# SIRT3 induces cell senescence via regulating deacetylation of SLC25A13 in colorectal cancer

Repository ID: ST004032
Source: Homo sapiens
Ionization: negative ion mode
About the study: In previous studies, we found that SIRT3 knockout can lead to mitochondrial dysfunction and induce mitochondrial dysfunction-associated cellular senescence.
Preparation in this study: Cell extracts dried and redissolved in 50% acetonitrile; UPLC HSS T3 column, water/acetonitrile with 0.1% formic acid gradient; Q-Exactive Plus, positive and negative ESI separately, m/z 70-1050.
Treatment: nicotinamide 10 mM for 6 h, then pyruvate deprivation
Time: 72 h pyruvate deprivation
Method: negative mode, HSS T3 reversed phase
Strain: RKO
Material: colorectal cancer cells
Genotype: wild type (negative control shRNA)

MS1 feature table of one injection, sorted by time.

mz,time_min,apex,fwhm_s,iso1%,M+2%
306.867,13.57,2.4e5,11,-,-
480.792,13.57,2.1e5,8,-,-
556.717,13.57,2.0e5,10,-,-
333.858,13.57,1.8e5,6,-,-
481.790,13.57,1.8e5,10,-,-
342.823,13.57,1.6e5,15,-,-
421.795,13.57,1.5e5,6,-,-
241.071,13.59,5.1e5,14,-,-
275.905,13.59,2.9e5,17,-,-
554.717,13.59,2.4e5,10,-,-
186.896,13.60,8.7e5,12,-,-
342.843,13.60,2.7e5,11,-,-
185.864,13.60,2.4e5,11,-,-
334.878,13.60,1.8e5,12,-,-
424.782,13.60,1.6e5,12,-,-
315.824,13.60,1.5e5,9,-,-
178.976,13.62,7.2e5,16,-,-
105.934,13.62,6.9e5,19,-,-
321.871,13.62,5.2e5,16,-,-
182.895,13.62,4.9e5,15,-,-
101.923,13.62,2.9e5,14,-,-
159.877,13.62,2.6e5,11,-,-
408.787,13.62,2.3e5,10,-,-
155.872,13.62,1.9e5,11,-,-
161.874,13.62,1.9e5,10,-,-
351.852,13.62,1.9e5,12,-,-
308.863,13.64,1.7e6,11,-,-
239.902,13.64,1.4e6,13,-,-
213.915,13.64,6.3e5,12,-,-
325.853,13.64,5.1e5,12,-,-
305.859,13.64,3.8e5,18,-,-
561.538,13.64,3.4e5,14,55,-
453.784,13.64,3.1e5,13,-,-
188.893,13.64,2.9e5,12,-,-
232.762,13.64,2.9e5,8,-,-
298.834,13.64,2.3e5,11,-,-
234.760,13.64,1.9e5,9,-,-
190.935,13.64,1.8e5,7,-,-
149.911,13.64,1.7e5,11,-,-
469.779,13.64,1.7e5,10,-,-
195.904,13.65,1.7e6,13,-,-
212.883,13.65,8.6e5,12,-,-
297.826,13.65,4.2e5,14,-,-
136.908,13.65,4.2e5,15,-,-
285.125,13.65,2.0e5,13,-,-
337.875,13.65,1.6e5,15,-,-
279.860,13.65,1.5e5,10,-,-
123.945,13.67,9.5e5,18,-,-
188.948,13.67,2.7e5,13,-,-
158.044,13.67,1.5e5,13,-,-
230.765,13.67,1.5e5,8,-,-
124.889,13.68,5.1e5,15,-,-
242.899,13.68,4.8e5,12,-,-
314.816,13.68,2.9e5,12,-,-
324.845,13.70,7.4e5,15,-,-
240.901,13.70,5.9e5,17,-,-
225.896,13.72,1.7e6,14,-,-
217.864,13.72,1.5e6,9,-,-
197.901,13.72,7.6e5,12,-,-
227.893,13.72,5.4e5,19,-,-
219.861,13.72,2.9e5,5,-,-
247.891,13.72,2.8e5,15,-,-
213.872,13.72,2.0e5,7,-,-
259.876,13.73,2.0e6,5,-,-
252.915,13.73,1.9e6,8,-,-
224.920,13.73,1.5e6,7,-,-
242.886,13.73,1.4e6,6,-,-
286.895,13.73,1.4e6,3,-,-
269.905,13.73,1.3e6,4,-,-
232.857,13.73,1.3e6,7,-,-
241.910,13.73,1.1e6,4,-,-
234.854,13.73,9.1e5,7,-,-
214.891,13.73,7.9e5,5,-,-
261.873,13.73,7.6e5,5,-,-
231.881,13.73,7.4e5,5,-,-
244.883,13.73,4.4e5,5,-,-
187.872,13.73,3.7e5,10,-,-
206.859,13.73,2.3e5,8,-,-
341.835,13.73,2.1e5,12,-,-
216.888,13.73,2.0e5,6,-,-
233.878,13.73,1.9e5,5,-,-
125.871,13.73,1.5e5,7,-,-
222.828,13.75,1.7e6,7,-,-
251.845,13.75,1.6e6,4,-,-
116.919,13.75,1.3e6,3,15,-
278.864,13.75,9.3e5,4,-,-
307.843,13.75,9.1e5,5,16,-
226.823,13.75,5.0e5,6,-,-
362.782,13.75,3.6e5,12,-,-
324.833,13.75,3.4e5,3,-,-
235.843,13.75,3.1e5,4,-,-
162.912,13.75,2.9e5,9,-,-
204.862,13.75,2.9e5,6,-,-
201.905,13.75,2.8e5,5,-,-
233.842,13.75,2.4e5,5,-,-
295.830,13.75,2.0e5,5,-,-
254.990,13.77,3.4e5,10,-,-
494.788,13.77,2.6e5,14,-,-
268.811,13.77,1.9e5,12,-,-
294.829,13.77,1.7e5,4,-,-
